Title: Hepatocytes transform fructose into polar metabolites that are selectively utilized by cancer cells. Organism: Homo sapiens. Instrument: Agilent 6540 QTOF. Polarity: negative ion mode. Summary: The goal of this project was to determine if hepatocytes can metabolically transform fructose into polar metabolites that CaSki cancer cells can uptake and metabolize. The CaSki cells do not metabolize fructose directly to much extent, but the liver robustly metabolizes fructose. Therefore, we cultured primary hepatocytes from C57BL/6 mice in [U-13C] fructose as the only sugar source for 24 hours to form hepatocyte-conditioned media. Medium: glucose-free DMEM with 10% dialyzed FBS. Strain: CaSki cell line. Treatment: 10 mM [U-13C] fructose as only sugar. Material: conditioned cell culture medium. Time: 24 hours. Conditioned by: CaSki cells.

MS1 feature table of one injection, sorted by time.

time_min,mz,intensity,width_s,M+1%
8.89,210.979,8.9e2,22,-
8.89,227.203,5.7e2,7,-
8.91,122.974,6.4e2,7,-
8.92,180.843,6.4e2,50,-
8.96,126.057,1.1e3,30,-
8.96,325.192,7.3e2,13,-
8.96,111.003,6.7e2,16,-
8.97,117.018,1.5e3,13,-
8.97,152.006,1.0e3,8,-
8.97,282.991,8.6e2,11,-
8.97,494.977,8.1e2,30,-
8.97,179.054,6.4e2,12,-
8.97,488.965,5.5e2,10,-
8.97,236.045,5.4e2,12,-
8.99,244.061,9.1e2,19,-
8.99,214.835,6.4e2,15,-
8.99,135.946,6.3e2,12,-
9.01,182.936,8.1e2,14,-
9.01,426.844,6.2e2,21,-
9.01,329.134,6.1e2,14,-
9.01,95.092,5.6e2,10,-
9.01,218.069,5.6e2,6,-
9.02,175.055,1.6e3,10,-
9.02,328.031,1.4e3,12,-
9.02,282.984,6.8e2,15,-
9.02,221.061,6.4e2,5,-
9.02,174.901,5.5e2,10,-
9.02,132.042,5.4e2,6,-
9.04,284.271,8.8e2,5,-
9.04,174.021,8.0e2,5,-
9.04,350.868,6.1e2,14,-
9.04,356.173,5.8e2,14,-
9.04,218.990,5.4e2,8,-
9.06,208.939,9.3e2,12,-
9.06,196.939,9.2e2,10,-
9.06,325.182,7.0e2,8,-
9.06,193.026,5.5e2,8,-
9.07,324.983,1.7e3,38,-
9.07,60.994,1.7e3,10,-
9.07,324.096,6.7e2,4,-
9.07,132.871,5.5e2,10,-
9.09,544.976,6.5e2,11,-
9.09,134.866,6.3e2,9,-
9.09,98.024,5.7e2,18,-
9.11,328.908,1.1e3,66,-
9.11,544.968,7.2e2,25,-
9.12,175.050,1.6e3,9,-
9.12,262.959,7.0e2,4,-
9.12,215.047,6.8e2,10,-
9.12,310.086,5.5e2,11,-
9.14,214.836,8.0e2,37,-
9.16,256.243,9.0e2,6,-
9.16,329.124,6.9e2,7,-
9.16,209.041,6.6e2,11,-
9.16,330.906,5.7e2,9,-
9.17,325.189,6.7e2,6,-
9.17,982.015,6.1e2,10,-
9.17,149.007,5.4e2,19,-
9.19,322.019,9.4e2,16,-
9.19,177.044,9.4e2,25,-
9.19,241.003,7.8e2,12,-
9.19,321.010,6.9e2,19,-
9.19,345.997,5.6e2,8,-
9.21,128.037,1.7e3,22,-
9.21,165.029,1.2e3,13,-
9.21,315.085,1.1e3,7,-
9.21,343.996,7.5e2,12,-
9.21,317.095,6.8e2,7,-
9.21,184.062,5.8e2,19,-
9.22,151.990,1.0e3,9,-
9.22,257.078,9.2e2,9,-
9.22,338.974,8.9e2,40,-
9.22,488.970,7.5e2,8,-
9.22,184.003,6.8e2,8,-
9.22,455.098,6.3e2,6,-
9.22,342.104,5.7e2,11,-
9.22,102.058,5.6e2,12,-
9.22,111.006,5.5e2,18,-
9.24,228.033,8.1e2,10,-
9.24,350.923,6.9e2,10,-
9.26,297.028,1.8e3,11,-
9.26,195.035,1.2e3,9,-
9.26,299.970,8.7e2,61,-
9.26,238.042,7.0e2,7,-
9.27,189.059,1.6e3,5,-
9.27,240.999,7.2e2,13,-
9.27,284.270,5.4e2,7,-
9.29,195.039,1.6e3,11,-
9.29,192.028,9.3e2,13,-
9.29,192.067,8.7e2,9,-
9.29,215.041,6.6e2,15,-
9.29,130.088,5.8e2,6,-
9.31,171.070,6.2e2,10,-
9.31,356.172,6.0e2,9,-
9.32,231.062,1.0e3,11,-
9.32,272.986,6.1e2,24,-
9.32,182.937,6.0e2,9,-
9.34,282.988,7.1e2,19,-
9.34,182.934,6.9e2,22,-
9.34,196.045,5.9e2,22,-
9.36,118.053,8.5e2,13,-
9.36,107.934,5.8e2,12,-
9.37,982.006,7.7e2,99,-
9.37,117.957,7.2e2,19,-
9.37,325.185,6.5e2,17,-
9.37,243.067,6.1e2,9,-
9.37,134.868,6.0e2,14,-
9.39,208.938,7.1e2,14,-
9.39,290.993,7.1e2,10,-
9.39,435.809,5.7e2,10,-
9.41,98.969,9.6e2,9,-
9.41,294.180,8.4e2,12,-
9.41,107.937,6.1e2,28,-
9.41,239.137,5.8e2,16,-
9.41,329.138,5.3e2,8,-
9.42,60.995,1.5e3,57,-
9.42,196.942,1.2e3,24,-
9.42,338.909,8.7e2,38,-
9.42,113.038,7.5e2,8,-
9.42,176.845,7.3e2,26,-
9.42,172.904,5.4e2,11,-
9.44,194.908,1.4e3,64,-
9.44,171.064,7.6e2,6,-
9.44,257.938,6.5e2,10,-
9.46,185.081,8.7e2,17,-
9.46,219.052,6.8e2,7,-
9.46,150.095,6.4e2,9,-
9.47,341.115,1.8e3,11,-
9.47,158.992,8.5e2,23,-
9.49,135.041,1.6e3,9,-
9.49,262.958,8.9e2,11,-
9.49,176.963,5.7e2,10,-
9.49,71.014,5.6e2,43,-
9.51,324.981,1.8e3,37,-
9.51,210.977,9.7e2,11,-
9.51,205.075,7.8e2,15,-
9.51,167.062,5.5e2,20,-
9.52,182.996,9.2e2,14,-
9.52,104.041,7.4e2,5,-
9.54,160.064,1.8e3,5,-
9.54,247.046,1.8e3,7,-
9.54,438.972,1.2e3,105,-
9.54,759.185,8.6e2,24,-
9.54,282.046,8.1e2,11,-
9.56,250.049,1.9e3,14,-
9.56,328.912,1.1e3,13,-
9.56,180.998,8.0e2,8,-
9.56,132.870,7.9e2,17,-
9.56,123.995,6.0e2,21,-
9.57,296.041,1.2e3,14,-
9.59,328.908,1.3e3,25,-
9.59,368.996,9.0e2,9,-
9.59,370.087,8.7e2,12,-
9.59,338.976,8.3e2,9,-
9.59,379.115,6.3e2,12,-
9.59,78.962,5.5e2,11,-
9.61,177.046,1.7e3,13,-
9.61,140.986,1.3e3,45,-
9.61,365.985,1.2e3,15,-
9.61,130.025,1.1e3,9,-
9.61,244.063,9.1e2,18,-
9.61,163.026,8.0e2,13,-
9.61,372.906,6.1e2,30,-
9.62,253.006,1.1e3,16,26
9.62,280.993,1.1e3,33,-
9.62,286.015,7.9e2,8,-
9.62,373.096,6.3e2,17,-
9.64,272.003,1.4e3,20,-
9.64,367.996,8.3e2,28,-
9.64,376.102,7.1e2,8,-
9.66,161.049,1.4e3,13,-
9.66,105.040,1.3e3,10,-
9.66,104.000,1.2e3,9,-
9.66,131.031,8.9e2,8,-
9.66,172.904,5.8e2,22,-
9.67,107.046,1.9e3,10,-
9.67,95.982,1.7e3,133,-
9.67,390.982,8.2e2,7,-
9.67,178.059,6.8e2,8,-
9.67,106.041,6.7e2,7,-
9.67,256.027,6.5e2,19,-
9.69,294.042,1.2e3,15,-
9.69,140.990,8.9e2,6,-
9.69,68.052,8.1e2,12,-
9.69,106.004,7.8e2,46,-
9.69,70.058,7.2e2,15,-
9.69,340.992,5.6e2,5,-
9.71,283.266,1.7e3,17,-
9.71,275.014,1.2e3,17,-
9.71,189.037,1.2e3,21,-
9.71,212.006,8.3e2,8,-
9.71,78.960,5.8e2,11,-
9.72,286.019,7.6e2,7,-
9.72,256.239,7.3e2,31,-
9.72,368.990,5.9e2,6,-
9.74,390.987,7.0e2,54,-
9.74,325.190,6.7e2,31,-
9.74,212.912,5.9e2,5,-
9.76,444.977,1.4e3,183,-
9.76,189.041,1.3e3,22,-
